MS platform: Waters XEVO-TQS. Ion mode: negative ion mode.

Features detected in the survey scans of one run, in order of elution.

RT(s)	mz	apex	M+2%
468	165.106	8.0e6	-
468	61.899	3.7e6	-
468	121.122	3.7e6	-
468	121.058	3.1e6	-
468	62.091	2.8e6	-
468	450.366	2.4e6	-
468	140.585	2.1e6	-
468	127.781	1.7e6	-
468	449.789	1.6e6	-
468	253.197	1.5e6	-
468	450.045	1.4e6	-
470	164.786	8.2e6	-
470	165.234	5.7e6	-
470	61.643	4.2e6	-
470	283.222	3.9e6	-
470	120.930	3.3e6	-
470	164.465	3.2e6	-
470	120.738	2.9e6	-
470	283.606	2.2e6	-
470	201.214	2.0e6	-
470	282.646	1.7e6	-
473	256.847	5.6e6	-
473	256.655	4.1e6	-
473	256.526	3.6e6	-
473	256.462	2.4e6	-
473	264.849	1.9e6	-
473	171.892	1.8e6	-
473	204.991	1.7e6	-
473	264.721	1.3e6	-
473	216.386	1.3e6	-
475	174.517	9.8e6	-
475	174.709	9.3e6	-
475	211.073	4.2e6	-
475	98.970	3.5e6	-
475	99.162	3.1e6	-
475	211.009	2.4e6	-
475	252.877	2.4e6	-
475	211.329	1.9e6	-
475	141.033	1.6e6	-
475	253.326	1.3e6	-
478	96.345	6.2e6	-
478	98.842	3.6e6	-
478	252.749	2.0e6	-
478	253.133	1.5e6	-
478	118.689	1.4e6	-
478	175.349	1.4e6	-
481	189.498	9.2e6	-
481	173.044	6.4e6	-
481	173.172	6.2e6	-
481	172.788	5.6e6	-
481	173.108	4.6e6	-
481	189.434	4.3e6	-
481	172.596	3.3e6	-
481	256.014	1.0e6	-
483	190.330	9.6e6	-
483	230.983	5.2e6	-
483	190.394	5.1e6	-
483	172.660	4.9e6	-
483	230.663	3.6e6	-
483	217.155	3.5e6	-
483	210.561	2.0e6	-
483	172.084	1.1e6	-
483	172.404	1.1e6	-
486	175.157	8.3e6	-
486	194.555	8.1e6	-
486	254.798	7.2e6	-
486	255.054	6.1e6	-
486	194.427	4.8e6	-
486	314.590	4.3e6	-
486	194.363	4.0e6	-
486	195.260	3.8e6	-
486	230.855	3.6e6	-
486	314.910	3.3e6	-
486	314.718	3.2e6	-
486	314.975	3.2e6	-
486	314.398	2.7e6	-
486	278.869	2.5e6	-
486	216.514	2.2e6	-
486	278.933	2.1e6	-
486	145.771	1.0e6	-
489	114.784	1.1e7	-
489	194.812	1.0e7	-
489	194.876	9.7e6	-
489	195.004	9.7e6	-
489	115.232	9.4e6	-
489	237.961	8.8e6	-
489	194.748	8.4e6	-
489	175.093	7.5e6	-
489	195.068	7.4e6	-
489	217.475	7.0e6	-
489	194.684	6.8e6	-
489	194.619	6.6e6	-
489	148.588	6.1e6	-
489	148.780	6.0e6	-
489	195.196	6.0e6	-
489	254.926	6.0e6	-
489	254.862	5.8e6	-
489	148.844	5.7e6	-
489	114.528	5.5e6	-
489	254.734	5.4e6	-
489	217.411	5.3e6	-
489	255.182	5.1e6	-
489	254.670	4.9e6	-
489	148.908	4.5e6	-
489	254.606	3.7e6	-
489	158.960	3.7e6	-
489	114.464	3.5e6	-
489	148.652	3.1e6	-
489	254.414	3.0e6	-
489	314.462	3.0e6	-
489	314.847	2.8e6	-
489	334.564	2.8e6	-
489	254.350	2.4e6	-
489	174.325	2.4e6	-
489	314.654	2.3e6	-
489	315.103	2.2e6	-
489	254.478	2.2e6	-
489	314.782	1.7e6	-
491	114.656	8.0e6	-
491	114.592	7.6e6	-
491	238.281	5.2e6	-
491	238.345	5.2e6	-
491	149.036	4.9e6	-
491	175.221	4.8e6	-
494	466.689	2.1e6	-
494	466.497	2.0e6	-
494	224.965	1.5e6	-
497	117.217	1.0e7	-
497	116.833	9.9e6	-
497	116.961	9.7e6	-
497	116.769	9.7e6	-
497	117.345	2.7e6	-
497	210.689	2.6e6	-
497	466.817	2.3e6	-
497	73.040	1.8e6	-
497	238.665	1.2e6	-
499	195.132	1.0e7	-
499	117.281	8.6e6	-
499	151.149	7.7e6	-
499	194.491	7.5e6	-
499	150.765	6.7e6	-
499	151.021	4.9e6	-
499	150.957	4.6e6	-
499	151.213	3.6e6	-
499	141.161	1.6e6	-
499	201.022	1.2e6	-
502	198.845	9.7e6	-
502	198.973	9.0e6	-
502	198.141	7.8e6	-
502	198.077	7.8e6	-
502	197.821	7.6e6	-
502	198.909	6.7e6	-
502	198.525	6.2e6	-
502	197.949	6.1e6	-
502	198.589	5.7e6	-
502	178.678	5.1e6	-
502	199.229	4.5e6	-
502	211.009	3.8e6	-
502	210.753	3.3e6	-
502	232.839	1.5e6	-
504	189.818	8.0e6	-
504	189.562	5.8e6	-
504	192.059	5.5e6	-
504	192.187	4.0e6	-
504	210.881	3.6e6	-
504	210.945	3.2e6	-
504	140.841	1.9e6	-
504	233.224	1.7e6	-
504	283.606	1.6e6	-
504	211.521	1.4e6	-
504	211.393	1.4e6	-
507	190.394	1.0e7	-
507	294.937	6.1e6	-
507	294.873	5.2e6	-
507	295.193	4.6e6	-
507	110.750	4.0e6	-
507	191.931	3.7e6	-
507	110.686	3.6e6	-
507	211.201	3.6e6	-
507	336.932	3.1e6	-
507	110.622	3.0e6	-
507	191.995	2.9e6	-
507	295.321	2.8e6	-
507	337.124	2.4e6	-
507	234.760	2.3e6	-
507	110.494	2.3e6	-
507	337.252	2.2e6	-
507	294.105	2.1e6	-
507	234.824	2.1e6	-
507	210.497	2.0e6	-
507	252.749	1.6e6	-
510	294.681	8.5e6	-
510	294.809	6.4e6	-
510	295.065	6.4e6	-
510	294.745	6.3e6	-
510	294.489	6.2e6	-
510	110.942	5.3e6	-
510	111.262	5.2e6	-
510	111.006	5.1e6	-
510	337.828	5.1e6	-
510	294.617	5.0e6	-
510	110.814	4.8e6	-
510	111.070	4.6e6	-
510	294.553	4.4e6	-
510	295.129	4.4e6	-
510	111.134	4.3e6	-
510	111.198	4.2e6	-
510	110.878	4.1e6	-
510	211.265	3.6e6	-
510	210.817	3.3e6	-
510	211.137	3.2e6	-
510	295.257	3.2e6	-
510	296.922	3.1e6	-
510	110.558	2.9e6	-
510	146.987	2.2e6	-
510	132.518	2.1e6	-
510	336.868	2.0e6	-
510	293.593	1.8e6	-
510	336.740	1.8e6	-
510	337.060	1.7e6	-
510	293.721	1.7e6	-
510	336.804	1.6e6	-
510	235.144	1.5e6	-
510	421.240	1.3e6	-
512	249.228	9.9e6	-
512	249.292	9.6e6	-
512	248.588	8.6e6	-
512	296.986	6.6e6	-
512	296.794	5.4e6	-
512	297.178	4.3e6	-
512	297.050	4.3e6	-
512	296.730	4.2e6	-
512	147.115	4.2e6	-
512	114.720	4.1e6	-
512	146.603	4.0e6	-
512	164.914	4.0e6	-
512	192.251	4.0e6	-
512	146.923	3.5e6	-
512	146.859	3.4e6	-
512	114.784	3.4e6	-
512	147.051	3.1e6	-
512	296.538	2.8e6	-
512	192.315	2.7e6	-
512	133.287	2.5e6	-
512	146.731	2.5e6	-
512	296.858	2.4e6	-
512	146.667	2.2e6	-
515	148.844	9.7e6	-
515	149.228	9.5e6	-
515	148.780	9.5e6	-
515	148.908	8.3e6	-
515	148.652	8.2e6	-
515	149.036	7.9e6	-
515	149.164	7.5e6	-
515	148.588	7.1e6	-
515	148.716	6.7e6	-
515	148.524	6.7e6	-
515	148.460	4.6e6	-
515	114.912	4.5e6	-
515	115.040	4.0e6	-
515	149.292	3.9e6	-
515	115.232	3.7e6	-
515	132.582	3.5e6	-
515	114.976	3.4e6	-
515	149.356	2.7e6	-
515	114.592	2.7e6	-
515	114.656	2.2e6	-
518	115.104	4.6e6	-
518	267.218	3.5e6	-
518	232.647	1.6e6	-
518	178.486	1.4e6	-
520	191.867	3.3e6	-
520	217.091	2.9e6	-
520	132.710	2.4e6	-
520	197.244	2.3e6	-
520	293.913	2.3e6	-
520	193.083	1.8e6	-
520	233.096	1.7e6	-
520	294.169	1.7e6	-
520	120.738	1.5e6	-
520	192.379	1.4e6	-
520	295.385	1.3e6	-
523	190.074	1.0e7	-
523	190.010	8.1e6	-
523	190.202	7.0e6	-
523	189.754	6.5e6	-
523	189.946	6.3e6	-
523	165.170	5.0e6	-
523	189.626	4.8e6	-
523	191.803	4.6e6	-
523	164.529	2.7e6	-
523	120.866	2.2e6	-
523	235.656	2.1e6	-
523	173.300	1.9e6	-
523	165.362	1.8e6	-
523	120.930	1.8e6	-
523	194.427	1.7e6	-
523	235.016	1.5e6	-
526	189.818	5.8e6	-
526	190.138	5.7e6	-
526	164.850	4.1e6	-
526	133.223	3.7e6	-
526	192.123	3.6e6	-
526	132.902	3.6e6	-
526	111.326	2.8e6	-
526	121.186	2.6e6	-
526	116.448	2.2e6	-
526	192.827	2.1e6	-
526	253.069	1.9e6	-
526	293.401	1.8e6	-
526	292.953	1.6e6	-
526	194.363	1.5e6	-
526	234.952	1.2e6	-
526	237.193	1.1e6	-
526	141.289	1.1e6	-
526	338.853	9.0e5	-
528	235.976	2.5e6	-
528	252.941	2.3e6	-
528	235.720	1.9e6	-
528	293.017	1.8e6	-
531	164.978	3.8e6	-
531	165.298	3.0e6	-
531	120.802	2.9e6	-
531	121.250	2.6e6	-
531	132.454	1.6e6	-
531	136.872	1.4e6	-
531	127.845	1.1e6	-
531	217.219	1.1e6	-
533	165.234	3.5e6	-
533	132.646	2.0e6	-
533	164.401	1.6e6	-
533	137.000	1.5e6	-
533	137.064	1.4e6	-
533	120.546	8.1e5	-
536	165.042	4.5e6	-
536	165.106	3.9e6	-
536	120.674	2.2e6	-
536	154.606	2.1e6	-
536	292.889	1.3e6	-
536	216.771	1.3e6	-
536	450.109	1.3e6	-
536	127.973	1.1e6	-
536	136.680	9.6e5	-
536	200.701	9.3e5	-
539	164.786	5.1e6	-
539	164.658	4.3e6	-
539	120.994	2.1e6	-
539	121.122	2.0e6	-
539	208.832	1.6e6	-
539	293.145	1.2e6	-
539	121.314	1.2e6	-
541	211.201	2.4e6	-
541	211.073	1.8e6	-
541	210.881	1.6e6	-
541	255.950	1.5e6	-
541	208.704	1.4e6	-
544	172.596	3.1e6	-
544	155.182	2.3e6	-
544	209.152	2.1e6	-
544	293.209	1.4e6	-
544	325.025	1.4e6	-
547	172.852	4.6e6	-
547	172.468	2.3e6	-
547	233.031	2.2e6	-
547	255.630	2.0e6	-
547	256.398	1.9e6	-
547	208.768	1.9e6	-
547	209.088	1.8e6	-
547	155.246	1.7e6	-
547	232.519	1.5e6	-
547	185.016	1.2e6	-
549	172.724	4.5e6	-
549	155.118	2.2e6	-
549	164.465	2.1e6	-
549	292.569	9.1e5	-
552	164.722	4.0e6	-
552	155.054	3.4e6	-
552	196.668	2.3e6	-
552	154.862	2.3e6	-
552	292.633	1.9e6	-
552	211.137	1.9e6	-
552	146.603	1.1e6	-
554	172.916	4.0e6	-
554	194.940	3.7e6	-
554	172.532	3.4e6	-
554	173.236	3.2e6	-
554	195.196	2.0e6	-
554	172.404	2.0e6	-
554	232.839	1.9e6	-
554	208.640	1.8e6	-
554	250.765	1.6e6	-
554	286.551	1.2e6	-
557	172.980	4.8e6	-
557	173.108	3.8e6	-
557	154.990	2.5e6	-
557	232.967	1.6e6	-
557	286.935	1.2e6	-
557	173.364	1.0e6	-
557	287.127	9.8e5	-
560	286.807	2.5e6	-
